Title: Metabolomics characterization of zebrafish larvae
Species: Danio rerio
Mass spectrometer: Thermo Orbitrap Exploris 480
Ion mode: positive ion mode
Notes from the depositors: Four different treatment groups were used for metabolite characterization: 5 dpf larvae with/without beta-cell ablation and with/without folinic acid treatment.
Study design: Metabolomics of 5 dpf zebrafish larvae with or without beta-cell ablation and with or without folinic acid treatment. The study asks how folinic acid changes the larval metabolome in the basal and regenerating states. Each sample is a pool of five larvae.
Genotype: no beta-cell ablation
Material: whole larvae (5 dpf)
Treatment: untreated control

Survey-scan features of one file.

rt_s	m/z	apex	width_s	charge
361	346.332	1.7e5	29	-
361	770.569	1.7e5	25	-
361	89.729	1.6e5	22	-
361	501.358	1.4e5	23	2
361	83.060	1.3e5	4	-
361	772.584	1.1e5	27	-
361	165.087	9.5e4	18	-
361	201.645	9.2e4	47	-
361	92.622	8.8e4	7	-
361	806.443	1.1e5	30	-
362	795.572	4.1e5	31	-
362	708.546	1.1e5	26	-
362	224.041	1.0e5	12	-
363	744.554	5.2e5	34	1
363	731.606	1.7e5	13	1
363	92.510	1.5e5	6	-
363	749.618	8.8e4	8	-
363	92.622	7.8e4	3	-
364	278.088	7.6e5	4	-
364	778.534	1.5e5	5	1
364	486.354	1.1e5	4	-
364	494.351	7.4e4	9	-
364	523.873	7.4e4	18	-
365	804.553	8.0e5	4	1
365	318.081	4.6e5	4	-
365	186.039	3.1e5	31	-
365	844.526	1.4e5	11	1
365	690.544	1.1e5	16	-
365	828.552	7.6e5	13	1
365	864.623	6.8e5	15	1
365	878.570	5.5e5	4	1
365	766.574	5.3e5	27	1
365	836.523	4.5e5	4	-
365	748.528	4.5e5	40	1
365	790.537	4.0e5	34	1
365	880.583	3.4e5	4	-
365	854.568	2.8e5	4	1
365	721.588	2.8e5	5	1
365	793.596	2.5e5	31	-
365	788.522	2.5e5	4	1
365	734.567	2.0e5	25	-
365	838.540	1.9e5	3	-
365	92.510	1.7e5	3	-
365	496.340	1.7e5	5	-
365	754.536	1.6e5	3	-
365	723.515	1.4e5	27	-
365	852.554	1.4e5	4	1
365	260.124	1.4e5	12	-
365	813.684	1.2e5	12	1
365	824.611	1.1e5	15	-
365	84.948	1.1e5	29	-
365	720.555	1.1e5	29	-
365	78.176	1.0e5	2	-
365	545.385	9.0e4	4	2
365	294.155	9.0e4	26	-
365	771.573	9.0e4	14	-
365	786.505	9.0e4	10	-
365	776.560	8.8e4	8	-
365	890.639	7.5e4	14	-
366	785.585	2.6e5	37	-
366	750.537	1.9e5	40	-
367	202.071	4.2e5	17	-
367	245.095	1.3e5	12	-
367	807.650	1.1e5	5	-
369	276.127	5.2e5	9	1
369	700.572	1.7e5	29	1
369	92.510	1.6e5	6	-
370	82.053	6.6e5	15	-
370	722.512	3.1e5	29	-
370	274.202	1.8e5	8	-
370	141.999	2.3e5	7	-
370	361.140	1.1e5	4	-
370	346.132	7.3e4	17	-
371	142.086	1.4e5	5	-
371	246.096	1.3e5	9	-
371	160.097	1.2e5	5	-
371	342.148	8.3e4	5	-
372	178.053	6.5e5	7	1
372	326.378	3.4e5	5	1
372	166.086	3.3e5	8	-
372	490.286	2.6e5	4	-
372	526.153	1.8e5	5	-
372	541.264	1.8e5	5	-
372	534.312	1.7e5	5	-
372	215.062	1.5e5	5	-
372	169.067	1.5e5	5	-
372	578.339	1.3e5	3	-
372	170.075	9.4e4	5	-
372	164.038	7.3e4	6	-
372	402.234	8.0e5	3	1
372	184.097	6.9e5	3	-
372	252.127	6.9e5	3	-
372	228.138	4.8e5	3	-
372	446.260	4.6e5	4	1
372	212.135	4.1e5	3	-
372	363.163	2.6e5	3	-
372	160.043	2.5e5	7	-
372	221.115	2.2e5	3	-
372	447.151	2.2e5	5	-
372	341.181	1.7e5	4	-
372	416.152	1.6e5	4	-
372	358.368	1.6e5	5	-
372	243.198	1.6e5	5	-
372	646.416	1.4e5	5	1
372	90.055	1.3e5	3	-
372	539.249	1.3e5	4	-
372	225.085	1.3e5	3	-
372	127.032	1.2e5	3	-
372	88.022	1.0e5	10	-
372	385.207	9.5e4	3	-
372	323.124	8.3e4	4	-
373	275.111	6.2e5	4	-
373	360.363	3.1e5	5	1
373	262.111	2.8e5	5	-
373	364.099	2.3e5	3	-
373	286.140	1.9e5	5	-
373	360.105	1.9e5	3	-
373	232.149	1.7e5	3	-
373	203.103	1.6e5	6	-
373	254.160	1.6e5	4	-
373	284.170	1.6e5	4	-
373	239.070	1.6e5	4	-
373	366.133	1.5e5	3	-
373	194.124	1.2e5	3	-
373	298.186	1.2e5	3	-
373	362.208	1.1e5	6	-
373	238.049	1.1e5	3	-
373	342.212	1.0e5	3	-
373	328.197	1.0e5	5	-
373	335.111	8.9e4	3	-
373	720.524	8.6e4	9	-
373	364.143	8.0e4	29	-
374	330.060	6.3e5	5	-
374	244.201	6.0e5	7	-
374	405.177	4.7e5	4	1
374	392.128	4.4e5	4	1
374	226.128	4.0e5	4	-
374	216.044	4.0e5	5	-
374	260.186	3.9e5	25	-
374	302.305	3.6e5	7	1
374	344.075	3.3e5	5	-
374	289.158	3.2e5	4	-
374	298.097	2.7e5	24	-
374	328.132	2.0e5	5	-
374	378.149	1.4e5	11	-
374	176.092	1.3e5	5	-
374	240.144	1.3e5	3	-
374	398.191	1.2e5	12	-
374	289.139	1.0e5	5	-
374	266.105	8.3e4	13	-
374	219.076	7.9e4	13	-
374	313.103	7.8e4	3	-
374	371.193	8.1e5	4	1
374	139.050	6.9e5	5	-
374	156.077	6.4e5	5	-
374	262.038	4.0e5	5	-
374	187.057	3.1e5	5	-
374	182.102	2.7e5	3	-
374	154.043	2.4e5	4	-
374	330.130	1.8e5	4	-
374	330.337	1.8e5	7	-
374	489.231	1.4e5	5	-
374	252.038	1.3e5	5	-
374	165.076	1.3e5	3	-
374	310.083	1.2e5	3	-
374	233.113	1.1e5	4	-
374	169.061	9.8e4	5	-
374	189.087	8.5e4	5	-
374	485.236	7.3e4	4	-
375	159.059	5.7e5	4	-
375	284.331	5.5e5	4	1
375	302.117	1.7e5	4	-
375	704.274	1.4e5	3	-
375	301.096	1.4e5	4	-
375	333.123	9.6e4	3	-
375	146.081	9.3e4	4	-
376	302.208	8.1e5	4	1
376	377.146	6.6e5	12	-
376	192.069	5.5e5	5	1
376	379.159	4.6e5	5	1
376	281.161	2.5e5	4	-
376	399.260	2.5e5	5	-
376	267.134	2.5e5	5	1
376	312.155	2.3e5	5	-
376	457.146	2.3e5	5	-
376	219.098	1.9e5	5	-
376	316.223	1.9e5	5	-
376	416.250	1.7e5	4	-
376	239.098	1.6e5	7	-
376	304.300	1.6e5	5	-
376	443.287	1.6e5	5	-
376	275.171	1.5e5	4	-
376	336.068	1.4e5	3	-
376	402.358	1.4e5	4	-
376	212.067	1.3e5	5	-
376	374.203	1.1e5	3	-
376	346.311	1.1e5	4	-
376	542.355	9.9e4	4	-
376	452.350	9.0e4	7	-
376	385.106	8.0e4	3	-
376	261.145	8.0e4	7	-
376	249.127	7.1e5	5	-
376	342.239	6.1e5	5	1
376	240.150	3.8e5	3	1
376	319.246	3.0e5	4	-
376	362.287	2.5e5	5	-
376	304.226	2.4e5	7	-
376	227.102	2.2e5	5	-
376	508.277	2.0e5	3	-
376	205.071	1.7e5	16	-
376	200.092	1.7e5	4	-
376	261.154	1.6e5	3	-
376	168.072	1.6e5	4	-
376	196.064	1.6e5	4	-
376	182.067	1.5e5	11	-
376	258.169	1.3e5	13	-
376	373.244	1.2e5	5	-
376	373.322	1.2e5	3	-
376	372.135	1.2e5	5	-
376	133.072	1.1e5	13	-
376	329.128	1.1e5	4	-
376	162.046	9.9e4	3	-
376	158.067	9.4e4	7	-
376	345.138	9.4e4	5	-
376	459.129	8.8e4	3	-
376	171.071	8.4e4	5	-
376	241.080	8.2e4	4	-
376	338.171	7.5e4	7	-
376	318.242	7.4e4	3	-
377	281.150	6.4e5	3	1
377	223.108	5.2e5	4	-
377	332.218	2.4e5	5	-
377	299.105	2.2e5	4	-
377	236.139	1.6e5	4	-
377	275.143	1.4e5	4	-
377	431.105	1.0e5	5	-
377	455.240	9.8e4	3	-
377	452.421	8.9e4	3	-
377	350.260	8.7e4	3	-
377	275.160	8.5e4	5	-
377	267.153	8.1e4	4	-
377	234.062	7.7e4	5	-
378	224.082	5.0e5	4	-
378	246.029	3.4e5	5	-
378	183.186	3.0e5	3	-
378	288.192	2.5e5	7	-
378	252.073	2.5e5	5	-
378	476.251	2.4e5	4	1
378	274.274	2.3e5	6	-
378	226.097	2.1e5	5	-
378	188.128	1.8e5	16	-
378	286.311	1.6e5	5	-
378	397.129	1.3e5	5	-
378	252.123	1.3e5	9	-
378	325.321	1.2e5	3	-
378	226.119	1.1e5	5	-
378	182.081	1.1e5	25	-
378	361.283	8.0e4	5	-
378	426.405	7.5e4	3	-
378	352.124	7.3e4	5	-
378	387.260	6.4e5	4	1
378	272.186	2.8e5	3	-
378	263.139	2.5e5	5	-
378	318.202	2.5e5	4	-
378	341.353	1.4e5	5	-
378	439.292	1.3e5	5	-
378	459.282	1.2e5	5	-
378	155.054	1.2e5	6	-
378	224.057	1.0e5	18	-
378	304.187	8.4e4	7	-
379	229.182	3.6e5	4	-
379	294.145	3.4e5	5	1
379	157.170	1.5e5	3	-
379	221.096	1.3e5	5	-
379	228.179	7.6e4	4	-
379	425.229	7.3e4	3	-
380	112.051	4.4e5	13	-
380	355.369	4.0e5	3	1
380	292.129	1.5e5	5	-
380	413.276	9.6e4	4	-
380	381.384	7.5e4	3	-
380	213.116	4.3e5	3	1
380	274.101	3.2e5	3	-
380	328.223	3.0e5	6	1
380	251.106	1.2e5	4	-
380	199.144	9.9e4	3	-
380	347.268	9.1e4	16	-
380	412.209	8.9e4	9	-
381	546.488	2.6e5	7	1
381	314.207	1.7e5	5	-
381	296.158	1.4e5	3	-
381	210.134	7.5e4	10	-
382	363.166	4.9e5	4	1
382	828.552	4.8e5	16	-
382	174.185	4.1e5	3	-
382	389.149	2.9e5	6	1
382	403.198	2.4e5	4	1
382	315.127	1.7e5	4	-
382	306.049	1.6e5	15	-
382	410.129	1.3e5	17	-
382	290.171	1.1e5	15	-
382	260.222	1.0e5	23	-
382	385.245	8.4e4	5	-
382	271.090	8.2e4	7	-
382	89.843	7.9e4	10	-
382	411.131	7.8e4	7	-
382	249.108	7.5e4	5	-
382	253.118	7.1e5	10	-
382	270.120	3.7e5	8	1
382	337.143	2.0e5	22	-
382	280.129	1.9e5	5	-
382	305.113	1.6e5	5	-
382	304.212	9.8e4	6	-
383	276.070	3.2e5	8	-
383	245.092	2.8e5	5	-
383	156.636	1.3e5	3	-
383	283.129	1.3e5	5	-
383	152.047	1.2e5	7	-
383	219.134	1.1e5	6	-
383	305.202	8.0e4	5	-
383	288.253	7.9e4	13	-
383	159.092	7.6e4	5	-
384	258.124	5.6e5	4	1
384	229.111	4.4e5	3	-
384	307.096	1.2e5	7	-
384	82.053	4.6e5	11	-
384	345.192	1.6e5	3	-
385	328.134	1.6e5	7	-
385	162.046	1.5e5	6	-
385	285.156	1.2e5	10	-
385	359.229	1.1e5	8	-
385	429.100	1.0e5	14	-
386	156.152	2.6e5	3	-
386	237.123	2.1e5	5	1
386	268.238	1.1e5	3	-
386	125.071	7.5e4	28	-
386	259.086	5.7e5	9	1
386	429.271	1.7e5	9	1
386	167.011	1.2e5	10	-
386	288.142	9.7e4	5	-
386	304.082	8.9e4	6	-
387	227.064	2.2e5	6	-
387	306.152	9.5e4	7	-
387	205.082	8.5e4	5	-
388	214.163	3.0e5	5	-
388	252.109	2.0e5	24	-
388	302.196	2.0e5	8	-
388	274.238	1.5e5	18	-
388	245.177	1.1e5	10	-
388	209.104	1.0e5	12	-
388	153.139	9.4e4	4	-
388	130.050	8.5e4	10	-
388	308.091	7.5e4	6	-
388	264.090	7.4e4	6	-
388	485.170	7.3e4	6	-
389	252.073	7.9e5	7	1
389	136.062	3.9e5	34	-
389	274.055	2.2e5	6	-
389	159.146	1.3e5	3	-
389	206.067	1.3e5	5	-
389	404.145	1.3e5	5	-
389	269.088	8.1e5	7	1
389	291.070	7.4e5	6	1
389	189.087	7.2e5	7	1
389	312.061	2.6e5	5	-
389	305.092	2.4e5	5	-
389	307.044	2.2e5	6	-
389	300.075	2.1e5	6	-
389	234.062	1.7e5	7	-
389	129.066	1.4e5	28	-
389	145.047	1.1e5	7	-
389	273.102	1.0e5	7	-
389	321.066	7.6e4	5	-
390	244.108	7.4e5	3	1
390	220.087	4.9e5	7	-
390	198.105	4.1e5	7	-
390	283.110	2.6e5	7	-
390	219.083	7.8e4	5	-
391	348.104	5.3e5	5	1
391	302.150	5.0e5	17	1
391	278.093	2.4e5	6	-
391	187.108	2.0e5	4	-
391	300.116	1.9e5	6	-
391	227.043	1.1e5	8	-
391	268.089	9.8e4	7	-
391	367.143	7.7e4	7	-
391	210.103	7.6e4	3	-
391	425.154	1.3e5	5	-
391	442.119	1.1e5	4	-
391	294.145	8.1e4	6	-
392	314.161	4.7e5	4	1
392	447.136	1.3e5	4	-
392	298.249	1.0e5	5	-
392	420.138	1.0e5	5	-
392	400.118	7.9e4	11	-
393	244.129	1.8e5	8	-
393	246.145	1.7e5	10	-
393	149.628	1.3e5	6	-
393	102.128	1.2e5	5	-
393	247.167	1.0e5	49	-
